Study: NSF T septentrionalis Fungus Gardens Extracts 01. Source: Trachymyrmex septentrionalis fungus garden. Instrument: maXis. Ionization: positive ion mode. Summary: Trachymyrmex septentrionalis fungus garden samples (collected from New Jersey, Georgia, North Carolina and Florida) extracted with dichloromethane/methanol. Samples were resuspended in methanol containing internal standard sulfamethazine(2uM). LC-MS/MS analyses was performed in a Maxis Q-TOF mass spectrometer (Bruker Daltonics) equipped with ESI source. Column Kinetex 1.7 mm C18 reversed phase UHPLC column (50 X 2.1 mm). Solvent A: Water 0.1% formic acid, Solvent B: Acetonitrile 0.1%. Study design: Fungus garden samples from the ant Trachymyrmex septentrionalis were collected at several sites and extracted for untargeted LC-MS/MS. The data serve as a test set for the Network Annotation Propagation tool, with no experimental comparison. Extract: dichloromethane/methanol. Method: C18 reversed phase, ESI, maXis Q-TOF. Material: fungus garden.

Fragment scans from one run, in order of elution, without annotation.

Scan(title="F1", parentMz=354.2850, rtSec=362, ions=[(175.0946, 30), (184.1274, 28), (193.0968, 27), (198.0977, 38), (204.0835, 33), (207.0894, 30), (215.1054, 58), (235.1342, 43), (240.1960, 100), (256.0646, 29), (261.0785, 40), (268.1786, 29), (269.1106, 23), (270.0680, 23), (271.1453, 23), (274.1682, 27), (277.0516, 25), (287.1312, 23), (295.1703, 32), (297.1617, 26), (300.0920, 28), (301.1605, 27), (307.2712, 24), (333.6713, 31), (334.1873, 26), (339.1265, 26), (351.1929, 27), (352.1186, 31), (352.1898, 77)])

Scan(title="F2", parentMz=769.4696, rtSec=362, ions=[(204.0474, 15), (217.1551, 43), (228.1433, 15), (236.1967, 21), (256.1273, 71), (260.1249, 15), (264.1965, 41), (274.1404, 46), (282.2053, 25), (304.1905, 31), (351.2298, 21), (356.1481, 18), (370.1934, 16), (373.1967, 16), (375.4281, 19), (391.2173, 100), (392.2178, 16), (402.2430, 43), (410.2553, 19), (413.3329, 15), (416.1995, 16), (420.2493, 76), (421.2532, 21), (422.2602, 16), (438.2590, 22), (480.3423, 34), (506.2800, 20), (519.3201, 42), (520.3211, 30), (537.3263, 52), (644.3331, 80), (645.3347, 51), (650.3530, 16), (654.4153, 49), (682.3727, 19), (759.4833, 17)])

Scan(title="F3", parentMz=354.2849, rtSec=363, ions=[(236.1357, 20), (244.1353, 38), (249.0788, 30), (253.1431, 47), (259.1422, 34), (261.0756, 20), (263.0924, 20), (282.1515, 22), (294.1685, 23), (295.1706, 35), (312.1803, 26), (313.1397, 21), (313.1700, 20), (319.1745, 52), (326.1373, 28), (331.1690, 29), (335.1736, 25), (337.1761, 100), (338.1865, 34), (344.1534, 18), (352.1873, 62)])

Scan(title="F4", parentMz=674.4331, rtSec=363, ions=[(187.1070, 8), (210.1236, 5), (226.0812, 5), (228.1353, 5), (231.1697, 22), (232.1736, 3), (242.2102, 9), (244.0961, 4), (246.1447, 5), (252.1942, 18), (256.1284, 33), (268.1894, 8), (270.2063, 100), (271.2093, 14), (274.1380, 9), (321.2163, 50), (322.2209, 8), (339.2273, 47), (340.2298, 12), (357.2376, 6), (363.2683, 5), (380.2546, 10), (390.2378, 28), (391.2405, 7), (398.2648, 11), (399.2695, 4), (405.2325, 6), (408.2487, 70), (409.2530, 16), (416.2781, 7), (424.2377, 5), (426.2591, 48), (427.2593, 11), (444.2707, 7), (479.3205, 5), (525.3278, 7)])

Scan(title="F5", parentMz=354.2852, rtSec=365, ions=[(213.0612, 12), (218.1933, 14), (232.0181, 12), (244.1298, 26), (250.0431, 12), (254.1422, 19), (258.1376, 13), (259.1372, 24), (276.1623, 26), (277.2307, 23), (294.1729, 18), (305.1387, 15), (312.1870, 20), (315.6801, 13), (319.1696, 46), (323.1485, 12), (331.1677, 13), (333.1849, 17), (337.1805, 100), (338.1820, 17), (349.1857, 31)])

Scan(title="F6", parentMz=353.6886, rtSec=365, ions=[(224.1051, 25), (236.1089, 25), (239.1146, 28), (239.1375, 31), (259.1367, 36), (263.1270, 36), (263.2077, 41), (297.1488, 38), (305.1330, 25), (318.6647, 34), (319.1662, 28), (323.6730, 34), (333.6752, 76), (337.1724, 40), (344.6849, 51), (345.1929, 38), (347.6856, 25), (353.6878, 100)])

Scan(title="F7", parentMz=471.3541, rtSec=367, ions=[(187.0841, 7), (199.1441, 11), (212.2021, 8), (254.2432, 11), (269.1384, 7), (276.0594, 8), (293.2303, 8), (321.2079, 8), (324.2760, 7), (326.2754, 7), (329.0665, 6), (334.1546, 10), (335.3062, 62), (336.3085, 17), (337.3181, 18), (338.3773, 6), (343.1935, 7), (352.2861, 9), (353.3175, 100), (354.3182, 11), (355.2400, 6), (355.3332, 6), (361.6899, 8), (363.2960, 6), (370.0478, 8), (370.3043, 11), (381.3044, 28), (382.3080, 7), (388.1615, 6), (389.1418, 7), (397.1749, 6), (399.3188, 68), (400.3261, 25), (469.1902, 31), (469.3556, 7), (471.3590, 6)])

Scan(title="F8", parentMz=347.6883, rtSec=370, ions=[(245.1398, 46), (247.2015, 39), (256.1596, 43), (260.1466, 79), (266.2245, 56), (273.1089, 58), (275.1486, 82), (279.2405, 50), (308.6792, 40), (309.6870, 43), (314.2004, 42), (315.9716, 38), (321.1870, 35), (323.8440, 38), (324.6884, 43), (328.2999, 40), (330.3150, 100), (338.0977, 42), (347.6855, 93)])

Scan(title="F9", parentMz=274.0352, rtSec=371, ions=[(165.0673, 10), (167.0612, 9), (167.9949, 100), (168.9956, 24), (169.9883, 25), (185.0694, 32), (186.8266, 8), (200.0661, 5), (200.9555, 14), (203.0768, 11), (213.0683, 20), (238.0360, 10), (257.2102, 7)])

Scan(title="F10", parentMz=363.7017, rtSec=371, ions=[(199.0746, 46), (201.1529, 41), (205.0372, 55), (222.0977, 70), (224.1363, 44), (237.0861, 47), (240.1950, 67), (249.1239, 45), (252.1530, 61), (253.2248, 47), (269.1475, 60), (291.1553, 46), (299.1846, 45), (305.1371, 47), (307.1583, 46), (318.1029, 45), (318.6767, 41), (332.6850, 62), (337.1826, 100), (339.7036, 54), (341.6888, 97), (342.1864, 60), (345.6960, 47), (348.1114, 47), (348.6977, 59), (353.6855, 45), (354.6931, 78), (355.1922, 68), (363.6995, 79)])

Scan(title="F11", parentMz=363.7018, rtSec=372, ions=[(239.2067, 34), (241.1337, 26), (247.1409, 34), (256.0586, 52), (257.1413, 48), (278.1554, 57), (284.1742, 44), (295.0635, 28), (303.6869, 26), (314.1264, 31), (315.1629, 26), (318.1719, 26), (319.1646, 28), (320.1824, 31), (321.1866, 37), (325.2007, 42), (326.1142, 33), (327.1871, 30), (334.1474, 35), (341.6852, 100), (342.1819, 26), (342.6880, 27), (354.6955, 30), (355.1870, 56), (363.7068, 71)])

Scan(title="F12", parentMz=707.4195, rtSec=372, ions=[(187.1136, 9), (219.1391, 9), (231.1717, 9), (284.2202, 21), (318.2000, 17), (363.6993, 33), (369.2187, 11), (405.2401, 15), (422.2617, 27), (425.3324, 31), (426.3373, 15), (431.2981, 11), (440.2718, 54), (441.2793, 10), (458.2835, 26), (479.6737, 10), (499.7515, 8), (539.3475, 27), (543.3416, 9), (551.3431, 11), (552.2633, 29), (557.3548, 14), (575.8501, 9), (597.3423, 32), (652.3438, 21), (652.4424, 8), (666.3967, 9), (671.4892, 9), (682.3717, 100), (683.3705, 41), (684.3865, 9), (686.3613, 9), (692.4299, 18), (693.4245, 9), (704.4200, 11), (705.4984, 10)])

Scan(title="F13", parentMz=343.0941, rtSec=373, ions=[(200.0421, 4), (201.0510, 3), (202.1086, 4), (208.1190, 4), (211.0488, 3), (211.1805, 3), (216.0019, 3), (217.0414, 3), (225.1643, 4), (229.0377, 5), (233.1496, 3), (234.0066, 3), (235.0125, 2), (238.2523, 3), (243.0074, 5), (250.1006, 2), (252.9189, 5), (261.0149, 100), (261.0566, 4), (261.0962, 2), (262.0136, 16), (262.8619, 2), (265.1452, 3), (282.2757, 2), (303.1983, 3), (308.9750, 3)])

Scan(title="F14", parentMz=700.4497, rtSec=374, ions=[(187.1094, 8), (210.1203, 8), (217.1539, 10), (238.1215, 7), (256.1265, 18), (264.1942, 13), (274.1342, 10), (280.1848, 14), (282.2036, 12), (282.2411, 22), (292.2251, 23), (310.2364, 100), (311.2422, 12), (332.2113, 7), (333.2146, 11), (333.2460, 7), (349.2108, 12), (351.2318, 9), (361.2509, 25), (362.2503, 7), (379.2615, 24), (380.2652, 11), (420.2441, 12), (420.2856, 9), (430.2719, 33), (431.2780, 10), (436.2456, 7), (438.2900, 11), (448.2801, 30), (449.2891, 10), (452.2686, 8), (466.2923, 29), (591.3347, 32), (682.3691, 9), (686.4068, 8), (686.4385, 8)])

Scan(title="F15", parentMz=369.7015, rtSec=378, ions=[(229.0982, 11), (238.1111, 6), (241.1112, 5), (246.1273, 6), (302.1776, 4), (308.6763, 6), (309.1736, 6), (311.2243, 4), (314.6737, 11), (317.6786, 11), (323.6775, 29), (324.1808, 13), (324.6773, 8), (325.1815, 5), (327.6742, 6), (329.6785, 18), (332.6831, 38), (333.1823, 7), (335.1873, 7), (336.6849, 12), (337.1877, 4), (338.6855, 43), (339.1865, 12), (339.6841, 4), (342.6906, 5), (346.1995, 8), (347.6893, 100), (348.1886, 34), (351.6893, 23), (352.1538, 5), (352.1934, 4), (354.6932, 8), (360.6926, 29), (362.6916, 8), (368.1458, 4), (369.7010, 36)])

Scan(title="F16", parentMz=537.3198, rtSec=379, ions=[(175.0889, 3), (189.1583, 2), (239.2405, 6), (240.2382, 5), (266.2116, 4), (272.0837, 2), (280.2621, 11), (299.0879, 3), (308.2590, 100), (309.2590, 21), (310.2617, 3), (324.2496, 2), (326.2681, 3), (340.2332, 3), (354.7003, 3), (355.1974, 2), (367.2930, 3), (368.2948, 3), (387.2136, 3), (395.2853, 5), (395.6892, 2), (413.2997, 34), (414.3020, 7), (430.1603, 2), (461.1980, 4), (471.1201, 2)])

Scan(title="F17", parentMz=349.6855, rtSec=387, ions=[(166.9864, 36), (192.0638, 32), (214.1018, 32), (215.0837, 48), (218.0463, 37), (222.1145, 38), (238.1774, 47), (256.0605, 46), (259.2400, 33), (261.1385, 45), (263.1185, 35), (275.1432, 36), (280.2932, 31), (293.1631, 74), (310.1149, 45), (311.1271, 30), (317.6793, 37), (323.1669, 30), (331.6759, 38), (340.6833, 100), (341.1884, 69)])

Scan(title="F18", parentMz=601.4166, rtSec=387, ions=[(187.1104, 13), (200.1257, 8), (205.0969, 5), (224.1441, 5), (231.1716, 5), (252.1417, 13), (256.2204, 5), (257.2296, 6), (266.2092, 32), (268.2403, 5), (286.2318, 5), (291.2030, 8), (303.2353, 5), (309.2179, 5), (317.2256, 6), (326.2978, 5), (335.2326, 25), (336.2273, 9), (346.6803, 13), (352.2894, 10), (353.2444, 22), (354.2474, 12), (370.2932, 26), (371.2997, 10), (379.3039, 5), (381.1174, 7), (393.3208, 6), (399.3197, 19), (400.3249, 13), (406.3095, 12), (407.3165, 7), (413.3356, 100), (414.3402, 57), (415.3316, 6), (416.3591, 8), (497.4268, 5)])

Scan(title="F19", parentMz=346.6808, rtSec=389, ions=[(201.1063, 33), (203.0716, 33), (233.1088, 30), (237.0283, 27), (238.1108, 32), (240.1631, 27), (244.1347, 49), (250.1364, 36), (259.1368, 92), (277.2237, 32), (282.0749, 31), (282.1544, 54), (284.2879, 44), (285.2979, 35), (288.1607, 32), (297.1455, 31), (319.1688, 59), (323.6866, 43), (337.1785, 62), (343.1708, 46), (346.6768, 100)])

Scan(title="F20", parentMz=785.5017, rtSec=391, ions=[(231.1713, 54), (256.1293, 82), (266.2111, 50), (267.2144, 14), (274.1388, 47), (300.1912, 12), (318.2021, 33), (335.2338, 25), (353.2447, 58), (354.2456, 13), (369.2115, 13), (387.2255, 28), (397.3048, 15), (404.2530, 47), (405.2360, 99), (406.2380, 18), (422.2640, 100), (423.2678, 24), (440.2763, 78), (441.2783, 19), (458.2883, 19), (496.3719, 20), (503.3263, 19), (511.3439, 14), (520.2979, 25), (521.3320, 69), (522.3355, 25), (539.3433, 64), (540.3478, 23), (557.3540, 17), (624.4255, 13), (634.4177, 14), (652.4284, 36), (670.4369, 48), (671.4404, 21), (785.5009, 39)])

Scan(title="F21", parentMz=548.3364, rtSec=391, ions=[(179.0353, 6), (217.0305, 9), (219.0450, 6), (234.0543, 4), (239.2363, 14), (256.2638, 100), (257.0586, 2), (257.2652, 15), (275.0664, 2), (280.2636, 5), (298.2724, 8), (299.2779, 3), (308.2557, 10), (312.2352, 5), (316.2678, 4), (340.2319, 3), (371.2581, 4), (388.2865, 7), (398.2705, 4), (423.2842, 4), (440.3129, 3)])

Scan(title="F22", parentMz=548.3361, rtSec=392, ions=[(179.0359, 9), (180.0392, 4), (187.0769, 3), (202.0142, 3), (216.0422, 2), (217.0266, 10), (218.0193, 2), (219.0413, 10), (219.2115, 2), (220.0484, 2), (223.1430, 2), (234.0542, 10), (239.2353, 4), (256.2634, 100), (257.0511, 4), (257.2652, 13), (280.2668, 6), (282.2841, 5), (284.2401, 6), (298.2763, 5), (299.2768, 2), (308.2607, 12), (310.1087, 4), (312.2383, 3), (313.2283, 2), (313.2761, 3), (316.2620, 4), (325.2908, 2), (340.2357, 2), (351.3025, 2), (368.6737, 3), (388.2836, 6), (398.2762, 3), (424.2874, 2), (440.3242, 3), (472.2729, 3)])

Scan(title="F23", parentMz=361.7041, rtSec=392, ions=[(209.2016, 36), (225.1119, 38), (239.1168, 34), (267.1573, 35), (276.1584, 61), (279.2378, 40), (287.1469, 34), (288.0858, 36), (301.2373, 53), (304.6690, 88), (305.1625, 57), (305.6673, 34), (321.1822, 92), (324.1903, 38), (329.7029, 62), (338.7057, 39), (339.2022, 80), (346.6938, 39), (361.7075, 100)])

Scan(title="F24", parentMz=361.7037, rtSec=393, ions=[(190.9943, 40), (199.1497, 41), (215.1188, 53), (227.0704, 49), (258.2549, 40), (265.2229, 64), (267.1504, 58), (304.6755, 54), (324.1852, 42), (331.6777, 40), (337.6855, 49), (339.1965, 100), (340.3080, 37), (340.6778, 75), (349.1152, 47), (352.6949, 66), (355.2028, 46), (359.2444, 45)])

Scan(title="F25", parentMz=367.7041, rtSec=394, ions=[(249.0728, 9), (258.1440, 9), (288.1563, 9), (291.2451, 12), (302.1716, 15), (310.6715, 45), (311.1702, 21), (322.1999, 10), (337.6910, 10), (339.6894, 10), (343.6851, 11), (344.7018, 14), (347.1995, 38), (348.2087, 14), (348.6943, 18), (353.2021, 10), (358.6937, 10), (359.1987, 15), (361.7026, 12), (365.2084, 9), (367.7032, 100)])

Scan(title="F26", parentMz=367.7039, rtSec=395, ions=[(258.1443, 14), (273.1536, 20), (287.1502, 13), (288.1608, 22), (309.6842, 16), (310.6655, 18), (324.6887, 24), (333.6881, 17), (339.6904, 49), (343.6945, 12), (346.6961, 14), (347.1998, 27), (348.2018, 19), (348.6928, 100), (349.2011, 23), (349.6902, 14), (358.6996, 28), (359.1992, 35), (361.2213, 13), (361.7001, 41), (365.2060, 17), (367.7030, 100)])

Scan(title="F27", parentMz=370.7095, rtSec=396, ions=[(206.0964, 9), (227.0481, 8), (236.1192, 10), (241.0770, 12), (274.1770, 9), (284.1541, 9), (287.1576, 11), (299.0975, 9), (302.1210, 8), (311.1772, 14), (311.6777, 11), (318.6901, 15), (319.6877, 10), (324.6855, 47), (325.1870, 12), (330.6845, 27), (331.1866, 8), (332.1962, 9), (333.6885, 30), (334.1916, 10), (335.1959, 13), (339.6919, 56), (340.1920, 10), (343.6935, 28), (344.1883, 16), (346.6942, 14), (347.1937, 23), (348.6949, 89), (349.1967, 34), (349.6989, 17), (352.6820, 22), (353.2012, 21), (361.7025, 100), (362.2051, 20), (365.2138, 15), (370.7067, 63)])

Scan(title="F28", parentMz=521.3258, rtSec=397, ions=[(184.0725, 4), (239.2382, 10), (240.2387, 4), (261.0221, 2), (280.1372, 4), (280.2629, 12), (281.2688, 5), (296.2589, 4), (308.2576, 100), (309.2584, 14), (310.2075, 2), (310.2638, 2), (326.2675, 5), (326.6679, 2), (340.2342, 2), (351.2991, 7), (352.3056, 6), (364.1086, 2), (367.6989, 2), (391.2512, 2), (397.3034, 28), (398.3080, 7), (399.3103, 3), (409.2646, 9), (438.3328, 6)])

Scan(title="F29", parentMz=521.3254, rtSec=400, ions=[(179.0374, 8), (190.0155, 3), (192.0330, 2), (207.0449, 3), (239.2358, 10), (256.2632, 100), (257.2661, 17), (280.2633, 2), (284.2411, 2), (298.2748, 5), (308.2603, 2), (312.2343, 3), (371.2617, 3), (388.2884, 3), (398.2728, 3), (427.2607, 4)])

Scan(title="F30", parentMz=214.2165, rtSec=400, ions=[(214.2163, 100), (214.3129, 4)])

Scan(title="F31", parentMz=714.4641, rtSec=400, ions=[(187.1055, 27), (231.1718, 14), (232.1754, 13), (245.1867, 20), (256.1285, 43), (257.1288, 18), (268.2256, 39), (274.1448, 16), (292.2261, 27), (296.2226, 100), (297.2264, 24), (308.2232, 50), (309.2337, 14), (310.2318, 16), (347.2301, 52), (361.2487, 13), (365.2409, 62), (377.2384, 13), (383.2549, 18), (387.2242, 18), (405.2349, 12), (406.2698, 22), (416.2560, 43), (420.2491, 22), (424.2785, 23), (430.2662, 13), (434.2610, 94), (435.2628, 30), (438.2581, 14), (442.2863, 12), (448.2778, 12), (452.2758, 74), (453.2762, 13), (464.2719, 36), (605.3479, 25), (700.4383, 16)])

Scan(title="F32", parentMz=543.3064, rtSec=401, ions=[(173.0261, 4), (190.1540, 3), (193.0997, 3), (201.0212, 13), (218.0519, 3), (259.0872, 3), (268.1005, 3), (304.2680, 3), (330.2354, 5), (349.2774, 3), (352.6552, 3), (368.2044, 3), (376.2286, 4), (377.2537, 3), (388.9715, 3), (394.2205, 3), (394.2733, 5), (395.2552, 5), (410.2700, 4), (421.2351, 13), (431.2854, 4), (435.2841, 18), (436.2875, 4), (438.2653, 32), (439.2615, 6), (440.2751, 3), (456.2758, 82), (457.2817, 28), (458.2677, 10), (480.3275, 4), (481.3084, 5), (498.4363, 3), (525.2965, 15), (526.2976, 8), (527.2863, 3), (543.3078, 100)])

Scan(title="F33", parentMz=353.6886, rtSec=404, ions=[(189.0879, 40), (203.0924, 27), (229.0814, 33), (237.0887, 29), (238.2073, 29), (247.1061, 31), (249.0758, 44), (260.1524, 33), (263.1148, 31), (277.2209, 43), (297.1537, 36), (312.1877, 46), (319.1707, 37), (331.1690, 41), (333.1859, 41), (334.2002, 31), (337.1826, 100), (338.6845, 41), (344.1444, 34), (344.6767, 31), (352.1212, 33), (353.6866, 95)])

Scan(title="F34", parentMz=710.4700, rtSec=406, ions=[(201.1245, 5), (213.0882, 2), (224.1355, 2), (242.1499, 3), (245.1855, 11), (246.1898, 6), (252.1312, 3), (270.1452, 15), (271.1470, 2), (288.1562, 6), (289.1522, 2), (292.2263, 100), (293.2318, 21), (294.2266, 4), (308.1595, 2), (333.2520, 4), (353.1837, 2), (361.2472, 30), (362.2528, 2), (379.2596, 11), (412.2592, 2), (419.2501, 3), (420.2850, 6), (430.2682, 18), (431.2743, 5), (448.2816, 18), (449.2804, 7)])

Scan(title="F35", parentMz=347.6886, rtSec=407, ions=[(183.1799, 72), (213.0639, 60), (222.2232, 47), (231.0670, 91), (236.1351, 85), (257.1544, 58), (261.0731, 55), (261.1779, 62), (269.1440, 53), (273.1084, 59), (274.1663, 72), (276.1523, 60), (286.3052, 64), (291.1237, 54), (298.1508, 100), (312.1179, 63), (325.1161, 50), (331.2997, 48), (339.1922, 93), (345.1127, 50)])

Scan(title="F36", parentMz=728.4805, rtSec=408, ions=[(187.1076, 3), (210.1218, 4), (228.1338, 3), (238.1179, 2), (240.0978, 3), (245.1859, 15), (246.1458, 2), (256.1295, 20), (257.1304, 4), (274.1386, 5), (282.2418, 28), (283.2486, 4), (292.2265, 25), (293.2316, 4), (310.2376, 100), (311.2399, 19), (312.2416, 3), (332.2176, 3), (361.2487, 44), (362.2530, 8), (379.2581, 41), (380.2606, 9), (383.2268, 3), (397.2700, 3), (404.2514, 4), (420.2844, 5), (430.2694, 15), (438.2987, 8), (448.2808, 43), (449.2822, 11), (456.3074, 4), (466.2926, 31), (467.2965, 8), (484.3020, 6), (529.3419, 3), (565.3574, 5)])

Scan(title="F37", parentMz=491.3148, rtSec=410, ions=[(177.0321, 6), (178.0958, 8), (179.0381, 6), (202.9861, 9), (215.1769, 7), (218.9924, 9), (233.1898, 7), (239.2378, 17), (241.0565, 7), (241.1546, 6), (248.1129, 12), (254.1486, 5), (256.2613, 100), (257.2683, 15), (263.0562, 6), (272.1058, 5), (276.1646, 9), (280.2576, 10), (280.2884, 6), (295.2216, 5), (298.2721, 9), (301.2339, 6), (308.2551, 5), (318.0789, 7), (322.1606, 5), (326.2682, 6), (331.0738, 10), (344.6775, 5), (353.3161, 8), (370.2733, 6), (371.2723, 10), (385.2139, 5), (399.2659, 6), (413.1408, 9), (416.2787, 6), (437.1088, 6)])

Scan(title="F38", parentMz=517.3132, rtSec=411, ions=[(174.0776, 4), (193.0879, 4), (193.1222, 7), (204.0723, 5), (207.0429, 3), (211.1321, 100), (212.1354, 10), (214.0528, 3), (221.0767, 6), (229.1456, 62), (229.1897, 4), (230.1404, 5), (239.0690, 4), (246.2032, 3), (248.1192, 3), (267.0756, 3), (293.1743, 3), (309.0425, 3), (311.2144, 5), (312.2336, 4), (321.1684, 3), (325.3635, 4), (329.2255, 5), (339.1770, 26), (354.2768, 5), (357.1894, 4), (358.1949, 3), (397.1669, 3), (400.1625, 6), (421.2509, 5), (434.0621, 3), (439.2688, 13), (457.4495, 3), (495.2260, 8), (513.2469, 3), (515.2546, 3)])

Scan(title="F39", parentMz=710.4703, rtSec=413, ions=[(175.0691, 3), (187.1071, 3), (194.0956, 3), (213.1017, 2), (222.0901, 3), (223.2027, 3), (228.1297, 2), (231.1711, 11), (240.0949, 5), (256.1280, 11), (274.1371, 4), (293.1577, 2), (294.1447, 4), (306.2420, 100), (307.2463, 12), (308.2526, 3), (312.1588, 2), (318.1962, 4), (321.1500, 3), (357.1784, 3), (365.1331, 5), (374.7143, 5), (375.2614, 24), (376.2657, 6), (387.2242, 2), (393.2716, 6), (394.2765, 3), (405.2354, 4), (411.2872, 2), (426.2776, 3), (444.2872, 16), (445.2937, 4), (452.3202, 2), (462.2952, 15), (463.2942, 3), (708.4097, 3)])

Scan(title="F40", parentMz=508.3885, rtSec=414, ions=[(195.0646, 13), (209.1899, 16), (227.0995, 11), (231.0907, 22), (245.1068, 34), (255.1638, 40), (259.1258, 10), (264.2318, 13), (267.1552, 13), (267.1928, 84), (273.1743, 66), (274.1795, 10), (282.1940, 14), (283.1591, 65), (291.1835, 22), (301.1686, 71), (302.1753, 20), (319.1789, 100), (337.1899, 21), (369.1966, 10), (383.7172, 17), (397.2267, 19), (411.2388, 17), (415.2368, 28), (425.2598, 27), (429.2516, 29), (439.2743, 45), (443.2652, 31), (453.2886, 36), (454.2914, 12), (457.2810, 49), (461.2693, 10), (466.3605, 20), (467.3073, 10), (471.2965, 29), (505.3511, 12)])
